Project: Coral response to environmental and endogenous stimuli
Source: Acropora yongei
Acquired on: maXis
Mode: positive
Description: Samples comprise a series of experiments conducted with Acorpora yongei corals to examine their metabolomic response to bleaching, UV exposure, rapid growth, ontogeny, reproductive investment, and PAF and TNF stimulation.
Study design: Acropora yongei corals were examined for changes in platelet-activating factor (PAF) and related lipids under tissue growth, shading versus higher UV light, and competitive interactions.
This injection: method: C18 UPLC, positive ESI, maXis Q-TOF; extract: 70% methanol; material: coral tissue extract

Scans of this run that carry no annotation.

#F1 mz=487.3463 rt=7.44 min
213.0188 58
218.1292 63
219.2092 68
226.9461 65
240.9220 69
256.9047 68
354.8701 63
369.2144 100
371.2159 63
425.8102 73

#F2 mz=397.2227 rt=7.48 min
97.0632 19
145.1039 18
153.0292 16
153.1376 17
207.0974 17
271.0956 19
271.1308 100
272.1315 27
301.1015 20
341.1816 19

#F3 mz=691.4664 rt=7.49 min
241.1971 21
255.1153 19
341.1786 20
347.1856 24
353.2218 19
354.2166 19
355.2253 22
357.2422 100
358.2424 33
409.2402 19

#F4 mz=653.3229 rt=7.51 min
179.0909 39
549.3282 51
561.2823 65
575.3134 100
576.3150 66
591.3489 50
593.3156 77
594.3170 76
635.3363 78
636.3346 62

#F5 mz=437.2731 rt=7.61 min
237.1130 14
239.1276 14
254.9499 13
311.1431 14
335.8765 18
341.8736 14
349.1964 51
360.3004 15
403.2837 100
404.2861 46

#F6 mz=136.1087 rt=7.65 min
106.0654 13
116.9321 11
120.0814 35
121.0887 100
122.0952 16
134.0985 29

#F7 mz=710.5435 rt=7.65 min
355.2262 100
356.2270 15
357.2315 6
358.2222 5
378.3347 55
379.2248 45
379.3336 13
380.2264 14
380.3454 5
381.2402 5

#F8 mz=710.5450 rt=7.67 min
355.2268 100
355.2711 12
356.2303 41
378.3356 55
379.2255 31
379.3398 15
380.2347 7
381.1708 6
381.2415 7
525.4098 6

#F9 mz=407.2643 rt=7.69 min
104.1081 39
127.1107 47
165.0926 45
169.0437 65
175.1447 41
193.0890 44
281.1735 70
295.1519 100
298.1738 42
350.1888 42

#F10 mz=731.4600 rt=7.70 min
273.1472 14
274.1453 4
274.1732 4
322.0890 4
355.2259 100
356.2297 23
379.2436 4
399.2534 11
400.2626 6
428.8429 3

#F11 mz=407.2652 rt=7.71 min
123.0754 18
149.0255 18
151.0346 18
169.0475 23
281.1783 47
295.1542 100
296.1546 38
345.2535 23
347.2940 22
405.1931 20

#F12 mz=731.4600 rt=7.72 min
192.1108 13
218.9153 12
273.1508 39
274.1457 12
355.2230 100
355.7639 12
356.2256 34
397.2128 14
399.2440 19
728.5001 12

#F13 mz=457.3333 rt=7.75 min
107.9669 83
130.9014 79
183.1191 93
226.9526 69
271.1190 70
313.2042 100
314.2088 72
349.2695 72
425.2158 75
455.2641 70

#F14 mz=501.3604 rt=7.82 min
104.9729 44
214.9317 53
226.9542 50
294.1700 56
313.2006 49
322.8751 49
435.2130 100
437.1499 65
443.3065 45
485.3473 48

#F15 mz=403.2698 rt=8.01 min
117.0740 22
192.1081 23
217.0987 26
273.1481 100
274.1613 24
303.2670 19
364.2951 24
365.3002 21
385.2681 34
386.2785 37

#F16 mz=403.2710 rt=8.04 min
95.0832 10
159.0800 11
245.1662 12
248.1762 11
264.9475 13
273.1486 76
360.2935 11
363.2867 13
385.2708 100
386.2700 22

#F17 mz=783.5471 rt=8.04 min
385.2728 7
401.2635 4
403.2831 100
404.2862 30
405.2909 4
407.2760 16

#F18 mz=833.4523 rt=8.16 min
158.9646 51
184.0735 100
185.0818 71
226.9500 79
370.9092 51
392.8843 46
415.1917 47
515.2618 61
543.2792 56
611.2643 49

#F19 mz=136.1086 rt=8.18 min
105.0605 20
107.0699 14
118.0668 14
120.0836 47
121.0903 100
122.0824 18
122.0980 14
124.0752 17
134.0969 18
136.1121 43

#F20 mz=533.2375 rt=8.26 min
250.1585 14
264.1319 15
269.1037 14
306.1434 20
398.8196 15
460.3852 15
515.2430 100
516.0181 16
516.2438 35
531.3680 14

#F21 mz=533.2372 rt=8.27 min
149.1059 22
238.1409 18
262.9238 18
263.9251 24
305.1416 20
485.2967 18
515.2465 100
516.2460 40
517.2556 33
531.3698 39

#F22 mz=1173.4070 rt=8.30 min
337.0373 8
382.2592 6
437.1781 7
533.3399 6
587.2273 100
588.2297 40
589.2446 20
590.2271 8
1037.0990 6
1061.6805 7

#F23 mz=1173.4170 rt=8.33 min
158.9647 18
226.9457 19
352.2357 37
587.2294 100
587.2794 28
588.2307 68
589.2573 18
959.5385 17
1067.7589 24
1098.6937 19

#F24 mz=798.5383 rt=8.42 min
104.1080 8
184.0743 100
184.1221 6
185.0793 7
186.0812 11
251.1701 6
440.2090 6
522.8584 6
780.5389 7
781.5712 8

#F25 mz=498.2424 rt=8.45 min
158.9621 34
200.0470 24
226.9525 100
235.1099 22
267.1321 24
313.1518 30
341.1827 69
342.2194 23
347.1431 43
357.2695 23

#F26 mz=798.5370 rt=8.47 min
93.0698 6
119.0828 11
184.0739 100
185.0745 9
331.2264 7
652.4736 7
780.5414 14
781.5964 6
782.5574 9
796.5378 6

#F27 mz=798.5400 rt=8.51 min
175.1176 19
184.0743 100
200.9540 21
223.0886 12
226.9553 20
294.9407 13
443.2581 21
482.3598 12
780.5538 14
796.5257 13

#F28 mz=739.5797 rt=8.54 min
200.9628 15
221.1134 16
226.9508 25
331.1004 20
361.1729 17
366.1445 18
381.2967 100
382.3009 43
418.8445 16
453.1156 16

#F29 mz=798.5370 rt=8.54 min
104.1077 10
184.0739 100
185.0733 9
200.9541 11
226.9487 17
327.0607 9
394.8861 9
469.3219 10
762.5354 9
796.5983 13

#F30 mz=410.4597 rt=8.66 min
149.0254 84
184.0676 59
184.8894 57
186.2245 100
221.0780 63
230.9296 69
242.2799 80
243.2999 46
281.1346 80
325.1166 40

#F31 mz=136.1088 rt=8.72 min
92.0572 11
106.0667 15
107.0672 11
117.0700 14
119.0768 14
120.0813 60
121.0885 100
122.0923 20
134.0959 60
136.1125 61

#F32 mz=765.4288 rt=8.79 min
135.0015 91
162.9111 100
184.0767 86
226.9558 71
288.9169 86
336.9285 81
390.0935 87
407.2827 72
421.9025 83
429.0781 74

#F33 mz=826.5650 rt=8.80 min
104.1041 7
184.0742 100
185.0804 9
226.9540 12
282.9002 8
422.8829 8
488.8700 10
785.4398 9
808.5803 11
810.6085 7

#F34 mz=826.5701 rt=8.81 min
104.1103 16
156.9940 19
184.0744 100
216.9231 18
338.9738 14
423.9367 15
488.8158 14
808.5935 19
823.5506 18
824.5560 24

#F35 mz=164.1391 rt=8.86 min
107.0713 11
120.0829 23
121.0859 11
133.0780 22
134.0981 51
135.1058 100
136.1087 23
149.1243 22
150.1187 14
164.1395 12

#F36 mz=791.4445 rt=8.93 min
97.0635 72
146.9851 58
184.0795 100
200.9552 63
440.9160 70
514.7954 61
515.2784 66
517.2822 98
564.7781 60
753.8121 58

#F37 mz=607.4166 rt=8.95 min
175.1467 20
199.1534 29
200.9523 100
213.1749 20
239.1760 26
331.2290 18
333.2473 18
336.9293 21
519.3474 17
605.3947 18

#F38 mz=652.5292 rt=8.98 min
90.9796 62
166.1657 67
207.1720 67
226.9508 100
243.9466 60
334.3104 60
353.2715 74
397.3113 71
570.3906 64
650.5282 82

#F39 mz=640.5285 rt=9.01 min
177.1659 36
200.9503 37
226.9516 37
285.2781 37
294.9418 37
297.2038 100
313.2075 38
417.2984 38
446.9195 40
500.4857 43

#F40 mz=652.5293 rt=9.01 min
158.9613 64
226.9527 100
242.9467 80
243.9497 58
283.2783 55
285.2781 55
327.9332 60
396.3126 65
397.3210 60
408.8863 56

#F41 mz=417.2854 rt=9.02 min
248.1610 17
303.1255 15
319.1953 15
359.1875 15
363.2941 13
364.2903 14
385.2724 100
386.2813 46
387.2859 26
415.2735 12

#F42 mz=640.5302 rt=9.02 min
104.1101 38
145.1089 31
193.0806 32
226.9548 100
256.9658 32
280.9002 34
297.2078 83
311.3016 43
417.2926 49
638.1489 35

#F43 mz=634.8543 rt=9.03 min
226.9513 100
362.9236 22
386.2585 16
419.2493 16
445.3266 15
532.7986 15
545.4829 14
589.4742 15
632.3756 15
633.1507 49

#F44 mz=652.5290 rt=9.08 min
97.0808 43
165.1664 52
209.9826 47
216.9345 49
226.9521 100
274.0756 47
293.1463 51
311.9333 42
339.2182 51
423.9025 43

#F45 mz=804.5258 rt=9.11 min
185.0845 27
204.0367 26
226.9540 56
259.9376 29
420.9047 27
499.8451 27
622.4788 29
745.4713 100
746.4886 50
782.5069 26

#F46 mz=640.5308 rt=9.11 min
171.0702 24
218.9118 18
226.9491 26
285.2797 28
287.1970 18
295.1038 20
297.2056 100
298.2093 32
301.2465 18
599.5322 19

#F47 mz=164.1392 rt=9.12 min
94.0730 13
108.0763 13
115.0608 13
119.0549 14
120.0799 14
124.0751 15
134.0984 58
135.1044 100
148.1101 36
149.1187 38

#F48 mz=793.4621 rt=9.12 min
91.0535 30
158.9672 29
184.0755 100
239.1861 29
243.1233 30
336.9314 39
388.9378 31
408.9019 30
437.1825 28
791.4003 32

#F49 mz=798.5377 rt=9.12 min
184.0746 100
185.0775 14
224.1129 8
226.9613 13
536.3744 10
592.4321 10
625.8555 7
780.5407 12
794.4614 10
798.5471 9

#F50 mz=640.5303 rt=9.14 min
111.1243 99
165.1638 86
183.1132 88
183.2048 86
188.0391 75
195.1790 78
280.2579 77
295.2011 75
356.3020 100
469.3656 84

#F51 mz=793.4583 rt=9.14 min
109.1028 34
117.0718 27
119.0852 26
135.1241 28
184.0768 100
186.0848 30
243.9462 27
360.2738 42
457.2602 25
468.2711 27

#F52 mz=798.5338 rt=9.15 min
95.0871 11
121.1047 14
131.0923 11
184.0745 100
185.1331 12
249.1647 12
536.3794 12
633.4584 11
765.5530 14
795.4888 12

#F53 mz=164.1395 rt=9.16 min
91.0553 11
107.0750 11
120.0812 19
121.0889 11
132.0784 12
134.0971 30
135.1055 100
136.1067 11
148.1181 11
149.1223 17

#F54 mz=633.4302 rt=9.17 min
147.0857 19
149.1323 20
155.0841 19
158.9613 36
161.1372 22
185.1357 21
226.9534 100
294.9333 19
295.1393 17
331.2221 18

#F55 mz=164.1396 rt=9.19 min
105.0440 16
106.0651 17
107.0719 16
120.0837 31
121.0894 38
132.0763 16
134.0974 100
135.1044 77
148.1146 23
149.1216 23

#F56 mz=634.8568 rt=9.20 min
125.1302 13
158.9670 25
173.1300 14
226.9521 100
263.1224 32
264.1286 15
264.1609 15
393.3033 16
430.9050 15
439.1401 13

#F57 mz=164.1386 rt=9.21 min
107.0690 12
120.0810 24
121.0921 19
122.0989 14
134.0981 53
135.1047 100
136.1062 29
145.0774 14
148.1137 52
149.1204 22

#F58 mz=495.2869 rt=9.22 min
158.9651 100
159.9925 44
192.9475 54
220.8948 63
224.0978 61
226.9483 56
246.9236 47
359.2471 46
381.3063 55
479.2561 49

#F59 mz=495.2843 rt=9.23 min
158.9642 100
162.9386 75
179.0668 51
208.1095 52
216.9375 51
219.1032 60
318.7860 63
393.2947 55
423.6815 47
463.2206 60

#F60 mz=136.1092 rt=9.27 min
91.0546 10
93.0692 10
103.0514 8
106.0662 34
107.0705 11
109.0841 9
120.0818 77
121.0893 100
122.0953 18
134.0978 11

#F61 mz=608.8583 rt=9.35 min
200.9532 100
201.9546 22
223.0982 12
226.9492 40
255.2266 14
270.9856 16
378.9128 12
393.2927 14
404.9158 12
607.3251 14

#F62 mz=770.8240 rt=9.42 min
158.9625 17
184.0769 15
185.0795 14
226.9538 100
229.0109 15
343.8974 14
362.9310 48
413.2686 17
430.9164 42
592.8276 16

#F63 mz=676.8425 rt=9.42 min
158.9675 35
165.0824 18
200.9547 100
226.9476 27
253.2184 29
270.9855 34
336.9315 32
337.0964 18
404.9183 36
617.5007 20

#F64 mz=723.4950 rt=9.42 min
226.9539 71
234.1076 46
243.9479 55
272.9177 53
283.1278 54
294.9362 100
335.1736 50
451.3695 60
702.7810 59
720.4630 56

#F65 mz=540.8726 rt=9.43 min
135.0019 32
158.9637 18
193.0862 20
200.9542 100
201.9662 22
211.0920 20
292.8983 17
295.1506 19
325.1751 18
411.1877 22

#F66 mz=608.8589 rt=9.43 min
200.9521 100
219.1331 17
226.9542 36
243.9282 22
268.9573 17
270.9797 21
336.9332 25
434.9019 17
452.8717 15
556.8410 18

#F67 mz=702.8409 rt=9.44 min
151.1174 13
205.1202 12
226.9529 100
226.9971 13
280.8985 12
294.9508 15
308.9179 12
362.9270 36
430.9095 13
532.7518 12

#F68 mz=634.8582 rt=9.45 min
150.1306 24
158.9653 20
226.9540 100
277.1582 16
281.0882 16
294.9456 21
295.8615 16
330.2578 19
362.2258 15
571.5264 15

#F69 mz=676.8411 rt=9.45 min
158.9646 13
200.9530 100
226.9503 21
231.0569 13
270.9766 16
277.1450 14
335.2057 16
336.9256 46
378.9164 13
556.8492 13

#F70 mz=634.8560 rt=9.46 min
150.1251 18
151.1317 26
158.9655 34
226.9519 100
226.9996 17
278.1492 16
311.9222 14
362.9295 22
391.3388 15
633.3345 14

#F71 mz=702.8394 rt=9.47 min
129.9871 13
158.9622 31
226.9529 100
229.1094 13
294.9437 30
362.3373 14
362.9277 28
430.9105 18
455.8648 13
465.2350 16

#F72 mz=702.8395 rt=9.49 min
217.1102 15
226.9526 100
227.9543 26
294.9380 57
301.2115 16
309.1729 14
362.8543 18
430.9166 15
463.0615 16
700.9702 15

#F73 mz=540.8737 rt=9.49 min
129.9849 15
140.1460 17
158.9569 15
158.9745 23
200.9512 100
216.9314 16
226.9537 18
299.2115 15
425.8753 20
538.5798 14

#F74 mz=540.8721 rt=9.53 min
123.0419 15
129.9881 13
174.9495 24
175.9565 14
200.9554 100
201.9628 14
226.9562 37
265.9610 14
285.0357 14
310.9288 19

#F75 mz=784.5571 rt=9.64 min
184.0743 100
200.9524 18
226.9520 19
378.9118 24
379.9196 28
430.9279 19
472.9054 23
514.8968 27
766.5717 24
767.5396 30

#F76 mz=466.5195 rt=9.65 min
107.0896 89
132.9882 81
158.9646 78
191.1824 100
194.9319 73
214.2491 76
242.2768 83
251.1288 78
427.2814 92
463.4689 79

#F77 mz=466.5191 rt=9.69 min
107.9689 94
158.9653 100
167.0081 75
214.2552 87
261.0749 67
287.8316 100
343.2146 91
354.0873 73
429.2919 88
464.3011 91

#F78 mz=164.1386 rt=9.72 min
94.0730 10
118.0776 11
120.0843 18
134.0982 66
135.1051 100
136.1060 13
147.1082 10
148.1152 18
149.1191 12
162.1319 9

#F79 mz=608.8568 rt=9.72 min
135.0099 16
158.9648 22
200.9534 100
201.9665 13
226.9539 23
265.9497 12
270.9810 22
336.9258 17
547.3711 12
576.9013 15

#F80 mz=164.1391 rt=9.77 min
106.0709 8
118.9662 7
120.0817 27
121.0767 9
134.0971 49
135.1052 100
136.1071 13
148.1131 28
149.1208 22
150.1289 15

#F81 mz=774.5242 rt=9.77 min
226.9547 100
228.9570 22
362.9300 63
413.2732 21
430.9164 31
437.1946 22
573.2186 19
634.8613 24
771.5010 22
772.5033 25

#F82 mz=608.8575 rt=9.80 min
132.9882 16
158.9637 17
200.9532 100
226.9535 39
265.9639 20
332.0796 21
336.9337 24
365.1443 15
543.2950 16
606.4402 16

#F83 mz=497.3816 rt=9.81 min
90.9780 21
158.9647 100
159.9696 10
226.9535 83
227.9546 19
228.9588 11
242.9553 12
250.8604 9
343.2653 10
493.0377 9

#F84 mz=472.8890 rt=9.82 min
109.1027 15
123.0395 16
200.9538 100
226.9531 36
245.2313 13
403.2906 14
429.4102 13
471.2251 15
471.2683 20
471.3203 22

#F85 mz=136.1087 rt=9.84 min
91.0582 5
93.0604 4
104.0512 4
105.0559 5
106.0640 16
107.0712 13
120.0815 23
121.0892 100
122.0930 15
134.0988 10

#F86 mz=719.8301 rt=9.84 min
90.9815 21
172.9287 20
226.9530 100
243.9433 50
264.9316 23
310.9341 44
362.9110 24
378.9076 41
411.7928 19
446.8972 32

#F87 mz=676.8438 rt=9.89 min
184.9011 19
200.9544 100
222.0092 14
226.9547 34
270.9775 23
336.9291 39
343.1491 17
404.9174 19
644.3386 15
674.3900 15

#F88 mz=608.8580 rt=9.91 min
135.0100 9
200.9550 100
206.9008 9
211.0927 10
226.9522 20
336.9330 26
367.1264 9
373.1298 8
481.2914 9
607.2690 10

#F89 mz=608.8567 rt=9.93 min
158.9608 30
200.9532 100
226.9502 52
242.9371 16
265.9649 28
270.9790 25
336.9307 32
413.2637 18
459.2713 16
607.3393 17

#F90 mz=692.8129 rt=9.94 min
200.9538 33
216.9225 58
226.9535 100
227.9546 22
336.9213 31
353.9261 19
472.8993 26
524.8621 20
632.4782 24
689.5108 18

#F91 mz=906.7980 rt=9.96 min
226.9500 95
336.9346 18
362.9228 60
430.9127 100
457.8560 19
498.8994 44
566.8901 63
600.9063 20
846.7703 17
888.5524 20

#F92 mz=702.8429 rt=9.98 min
135.0015 7
158.9605 12
200.9431 7
226.9530 100
294.9409 24
336.9275 7
362.9281 19
363.9307 8
369.0829 7
430.9250 14

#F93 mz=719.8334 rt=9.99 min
158.9615 15
200.9589 21
216.9209 16
226.9521 100
227.9454 16
243.9410 22
310.9301 27
311.9344 17
386.7114 16
446.8640 15

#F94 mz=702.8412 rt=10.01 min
158.9639 10
226.9512 100
227.9556 9
266.9688 7
294.9405 27
296.9914 9
310.9210 7
362.9269 32
430.9177 7
699.9736 6

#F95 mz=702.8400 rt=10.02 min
158.9657 29
200.9508 9
226.9077 9
226.9520 100
227.9567 8
294.9416 23
357.2443 8
362.9296 26
430.9091 16
605.8165 9

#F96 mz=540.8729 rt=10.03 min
123.0423 16
158.9676 15
200.9549 100
226.9473 23
228.9584 20
270.9898 21
294.9354 16
336.9285 56
351.1953 16
404.9112 17

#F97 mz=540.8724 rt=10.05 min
107.9692 14
158.9665 35
200.9541 100
226.9558 30
268.9481 11
383.2886 12
431.2375 12
437.3673 15
454.8398 11
538.5959 14

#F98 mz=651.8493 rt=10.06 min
200.9549 24
226.9561 100
244.9897 17
246.9873 15
311.9346 19
353.9236 15
449.8959 15
530.8762 15
584.4034 23
649.3549 18

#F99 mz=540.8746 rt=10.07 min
90.9776 16
132.9860 13
158.9614 14
174.9497 13
200.9525 100
226.9516 21
320.9004 12
361.2268 15
457.3247 14
475.3047 13

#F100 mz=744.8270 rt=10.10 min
226.9546 46
336.9329 49
362.9348 19
404.9182 43
406.9456 30
406.9737 20
472.9022 100
539.8877 18
540.8956 31
608.8755 26

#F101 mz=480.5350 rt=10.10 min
158.9601 76
173.0730 100
225.0738 81
267.1134 73
345.2202 81
357.2782 75
423.1912 82
477.7950 90
478.2779 81
478.3127 82

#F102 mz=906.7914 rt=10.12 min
158.9639 28
226.9527 56
294.9460 44
336.9187 21
362.9302 31
430.9148 100
431.9218 26
498.9008 42
566.8947 40
702.8682 24

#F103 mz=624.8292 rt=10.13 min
135.0055 31
176.0685 19
200.9544 36
201.9556 18
216.9364 17
226.9532 100
243.9454 20
280.8864 18
392.1257 19
410.8261 18

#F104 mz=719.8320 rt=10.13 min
158.9644 20
200.9567 26
226.9525 100
242.9284 24
243.9449 64
276.9313 21
310.9309 29
378.9128 36
401.2540 20
572.8531 20

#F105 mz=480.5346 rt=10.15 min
123.0423 87
158.9625 100
162.9416 84
177.1708 100
239.0882 84
279.1570 92
287.0830 85
295.8965 82
301.1505 98
478.5390 84

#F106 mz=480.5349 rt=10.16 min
221.0728 69
252.1458 66
267.1326 69
277.1024 62
297.8199 64
421.3096 74
439.7835 100
448.2628 68
460.3432 70
478.2034 79

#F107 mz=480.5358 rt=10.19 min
125.0970 88
140.9556 75
177.0937 77
179.0936 93
221.1171 98
232.0778 75
256.3089 100
278.1799 91
301.1429 82
343.1469 91

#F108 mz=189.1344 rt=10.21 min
119.0740 25
134.0709 11
134.0967 69
135.1012 13
145.0818 11
148.1139 13
149.1218 100
150.1252 12
159.0971 9
174.1225 15

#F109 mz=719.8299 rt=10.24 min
120.9843 17
174.9548 20
226.9488 100
242.9255 30
294.9388 30
310.9295 24
378.9131 22
398.8752 18
404.9114 29
447.9050 27

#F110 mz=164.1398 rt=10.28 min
117.0569 5
120.0799 16
121.0896 12
134.0969 40
135.1054 100
136.1062 15
146.0992 10
148.1122 19
149.1197 20
164.1432 14

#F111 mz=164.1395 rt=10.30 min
120.0809 17
133.0871 6
134.0975 35
135.1044 100
136.1079 18
148.1122 14
149.1194 24
150.1290 8
162.1290 8
164.1434 19

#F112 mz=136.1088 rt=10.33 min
91.0542 8
92.0470 7
103.0602 5
106.0653 23
107.0693 7
120.0801 54
121.0882 100
122.0920 5
134.0984 35
136.1119 26

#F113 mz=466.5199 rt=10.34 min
128.9495 88
163.0693 90
175.9582 91
197.0846 76
198.9638 81
220.1696 84
226.9449 100
238.1148 97
338.0262 91
437.1967 93

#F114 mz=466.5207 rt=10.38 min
129.9895 77
150.1183 75
226.9535 98
324.3279 62
329.2458 80
347.1371 72
378.1806 100
385.1945 75
421.1699 84
464.3175 59

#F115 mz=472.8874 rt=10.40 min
137.0115 14
158.9646 13
200.9527 100
268.9681 17
270.9791 28
294.9379 16
336.9297 14
417.2907 14
470.4270 14
471.3370 26

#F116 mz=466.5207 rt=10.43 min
129.9828 100
132.9882 50
135.0016 46
200.9488 45
242.2707 45
265.9705 58
312.7071 66
458.8364 64
461.5388 55
464.2925 71

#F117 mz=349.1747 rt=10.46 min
164.1474 47
179.1412 100
204.0810 91
218.0409 59
258.1053 54
266.1409 71
316.2751 50
331.1987 53
345.9367 24

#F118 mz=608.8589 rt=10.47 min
158.9659 24
198.9815 15
200.9528 100
226.9531 18
251.1696 12
265.9635 18
268.9532 14
298.9397 12
336.9288 22
455.2281 12
